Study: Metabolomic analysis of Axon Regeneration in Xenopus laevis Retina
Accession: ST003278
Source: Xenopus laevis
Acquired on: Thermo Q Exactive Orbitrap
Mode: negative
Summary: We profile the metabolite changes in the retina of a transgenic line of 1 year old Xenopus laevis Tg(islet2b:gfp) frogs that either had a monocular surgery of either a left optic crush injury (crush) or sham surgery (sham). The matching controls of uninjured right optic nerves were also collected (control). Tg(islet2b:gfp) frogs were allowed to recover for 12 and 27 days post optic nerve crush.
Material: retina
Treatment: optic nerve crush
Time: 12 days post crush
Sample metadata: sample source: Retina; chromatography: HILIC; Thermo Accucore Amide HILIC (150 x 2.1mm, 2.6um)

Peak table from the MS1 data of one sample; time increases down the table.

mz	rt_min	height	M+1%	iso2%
108.9345	3.05	3.0e3	-	-
179.8407	3.06	4.7e3	-	-
84.0078	3.06	3.1e3	-	-
87.7166	3.06	2.8e3	-	-
135.0302	3.08	5.2e4	-	-
197.8122	3.08	1.6e4	-	-
199.8093	3.08	7.6e3	-	-
118.9914	3.08	3.1e3	-	-
172.1097	3.10	5.5e3	-	-
172.0267	3.10	5.0e3	-	-
789.4300	3.10	3.9e3	-	-
107.9927	3.12	4.8e4	-	-
222.8295	3.12	1.2e4	-	-
301.1002	3.12	3.9e3	-	-
922.5607	3.12	3.4e3	-	-
272.0622	3.12	3.1e3	-	-
277.8213	3.12	2.7e3	-	-
189.8575	3.13	5.0e4	-	-
128.9585	3.13	4.7e4	-	-
157.8715	3.13	4.7e4	-	-
180.9724	3.13	4.6e4	-	-
172.0836	3.13	4.3e4	-	-
178.9766	3.13	3.4e4	-	-
135.9700	3.13	3.2e4	-	-
138.8591	3.13	3.1e4	-	-
248.9605	3.13	3.0e4	-	-
194.9881	3.13	2.8e4	-	-
137.0082	3.13	2.7e4	-	-
156.0558	3.13	2.6e4	-	-
129.9748	3.13	2.1e4	-	-
316.9480	3.13	1.8e4	-	-
126.9348	3.13	1.7e4	-	-
384.9357	3.13	1.1e4	-	-
158.9778	3.13	9.7e3	-	-
146.9650	3.13	9.6e3	-	-
270.0653	3.13	8.6e3	-	-
288.0882	3.13	7.3e3	-	-
89.0231	3.13	7.1e3	-	-
180.8129	3.13	7.1e3	-	-
130.9556	3.13	6.7e3	-	-
146.9074	3.13	6.7e3	-	-
214.8796	3.13	6.2e3	-	-
261.1439	3.13	5.4e3	-	-
300.0313	3.13	5.3e3	-	-
315.1159	3.13	5.2e3	-	-
179.8412	3.13	4.8e3	-	-
195.8168	3.13	4.7e3	-	-
150.9406	3.13	4.6e3	-	-
138.0187	3.13	4.5e3	-	-
419.2205	3.13	4.2e3	-	-
226.8237	3.13	4.0e3	-	-
288.0831	3.13	4.0e3	-	-
211.8305	3.13	3.8e3	-	-
789.4689	3.13	3.5e3	-	-
332.1231	3.13	3.5e3	-	-
71.5203	3.13	3.2e3	-	-
126.9793	3.13	3.1e3	-	-
302.0286	3.13	2.9e3	-	-
148.9056	3.13	2.8e3	-	-
167.8360	3.13	2.7e3	-	-
91.8757	3.15	2.9e3	-	-
107.9927	3.17	4.8e4	-	-
105.0182	3.17	3.7e4	-	-
227.1299	3.19	3.4e3	-	-
87.7189	3.19	3.3e3	-	-
163.9848	3.22	3.9e3	-	-
180.9724	3.26	4.6e4	-	-
248.9605	3.26	2.9e4	-	-
129.9747	3.26	2.3e4	-	-
197.8128	3.26	1.3e4	-	-
221.8521	3.26	9.8e3	-	-
105.9592	3.26	8.7e3	-	-
234.9874	3.26	6.5e3	-	-
850.5608	3.26	5.0e3	41	-
132.8688	3.26	4.7e3	-	-
214.0213	3.26	4.6e3	-	-
157.0592	3.26	3.1e3	-	-
68.9944	3.31	5.7e4	-	-
144.9908	3.31	3.9e4	-	-
138.8591	3.31	3.2e4	-	-
156.0558	3.31	2.9e4	-	-
260.1406	3.31	2.9e4	-	-
189.8575	3.31	2.2e4	-	-
126.9348	3.31	1.9e4	-	-
228.9938	3.31	1.8e4	-	-
164.0039	3.31	1.4e4	-	-
117.0182	3.31	1.2e4	-	-
159.8685	3.31	1.1e4	-	-
182.9879	3.31	1.0e4	-	-
127.8962	3.31	8.6e3	-	-
245.9473	3.31	7.2e3	-	-
197.0311	3.31	4.8e3	-	-
247.1281	3.31	3.9e3	-	-
233.1123	3.31	3.6e3	-	-
214.8795	3.31	3.3e3	-	-
108.9345	3.31	3.1e3	-	-
267.7482	3.31	2.8e3	-	-
210.8835	3.31	2.8e3	-	-
180.9724	3.33	5.5e4	-	-
128.9585	3.33	4.4e4	-	-
187.8604	3.33	4.1e4	-	-
189.9310	3.33	3.4e4	-	-
248.9604	3.33	3.2e4	-	-
137.0081	3.33	3.2e4	-	-
105.0181	3.33	3.0e4	-	-
170.8701	3.33	2.4e4	-	-
231.9315	3.33	2.2e4	-	-
129.9748	3.33	2.1e4	-	-
102.9556	3.33	1.8e4	-	-
172.8671	3.33	1.5e4	-	-
316.9480	3.33	1.3e4	-	-
182.8960	3.33	1.0e4	-	-
384.9358	3.33	9.5e3	-	-
249.9419	3.33	9.2e3	-	-
192.9283	3.33	9.0e3	-	-
264.9345	3.33	8.0e3	-	-
180.8129	3.33	7.1e3	-	-
144.8939	3.33	6.6e3	-	-
273.8273	3.33	6.5e3	-	-
267.9530	3.33	6.2e3	-	-
217.8653	3.33	5.3e3	-	-
119.9927	3.33	4.9e3	-	-
185.0216	3.33	4.8e3	-	-
285.9087	3.33	3.6e3	-	-
174.9552	3.33	3.5e3	-	-
150.0022	3.33	3.5e3	-	-
87.7191	3.33	3.4e3	-	-
140.9118	3.33	3.3e3	-	-
299.8662	3.33	3.1e3	-	-
226.8236	3.33	3.1e3	-	-
277.8212	3.33	2.7e3	-	-
87.7208	3.33	2.6e3	-	-
111.0188	3.33	2.6e3	-	-
144.9909	3.36	3.7e4	-	-
112.9865	3.36	1.7e4	-	-
187.8604	3.43	4.4e4	-	-
157.8714	3.43	4.0e4	-	-
151.0253	3.43	3.9e4	-	-
189.9310	3.43	3.0e4	-	-
107.9927	3.43	2.8e4	-	-
246.1248	3.43	2.8e4	-	-
180.8989	3.43	2.3e4	-	-
159.8686	3.43	1.4e4	-	-
146.9377	3.43	1.3e4	-	-
284.0810	3.43	8.3e3	-	-
182.8961	3.43	6.4e3	-	-
146.9074	3.43	5.3e3	-	-
258.9160	3.43	5.2e3	-	-
180.8779	3.43	4.9e3	-	-
207.9182	3.43	3.9e3	-	-
203.8439	3.43	3.7e3	-	-
789.4480	3.43	3.5e3	-	-
234.9875	3.43	3.5e3	-	-
267.8482	3.43	3.4e3	-	-
128.8770	3.43	2.8e3	-	-
214.0215	3.43	2.7e3	-	-
804.5769	3.43	2.7e3	-	-
105.0181	3.45	3.4e4	-	-
178.9766	3.45	2.7e4	-	-
118.0134	3.45	1.9e4	-	-
158.8458	3.45	1.6e4	-	-
102.9556	3.45	1.5e4	-	-
392.1927	3.45	1.0e4	-	-
293.0895	3.45	8.6e3	-	-
195.0504	3.45	6.1e3	-	-
293.1761	3.45	5.0e3	-	-
432.0967	3.45	4.4e3	-	-
301.1002	3.45	3.6e3	-	-
100.9031	3.45	3.0e3	-	-
230.9860	3.45	2.9e3	-	-
92.9268	3.45	2.5e3	-	-
137.0082	3.47	1.9e4	-	-
130.9556	3.47	6.7e3	-	-
789.4765	3.47	2.7e3	-	-
498.2631	3.50	7.1e3	-	-
172.0765	3.52	3.0e3	-	-
286.0710	3.52	2.9e3	-	-
173.0844	3.54	5.8e4	-	-
187.8604	3.54	3.6e4	-	-
139.0010	3.54	1.7e4	-	-
789.4583	3.54	3.5e3	-	-
144.0558	3.54	3.0e3	-	-
172.1280	3.54	2.9e3	-	-
308.9981	3.54	2.6e3	-	-
187.8605	3.59	4.3e4	-	-
172.0958	3.59	6.3e3	-	-
87.7182	3.59	4.2e3	-	-
112.9898	3.59	3.0e3	-	-
248.9605	3.64	5.6e4	-	-
381.1604	3.64	4.9e4	22	36
105.0181	3.64	4.9e4	-	-
135.9700	3.64	4.6e4	-	-
158.8459	3.64	4.6e4	-	-
157.8703	3.64	4.5e4	-	-
180.8989	3.64	4.5e4	-	-
125.8992	3.64	4.4e4	-	-
259.8164	3.64	4.4e4	-	-
421.2269	3.64	4.3e4	19	-
170.8701	3.64	4.2e4	-	-
178.8148	3.64	4.2e4	-	-
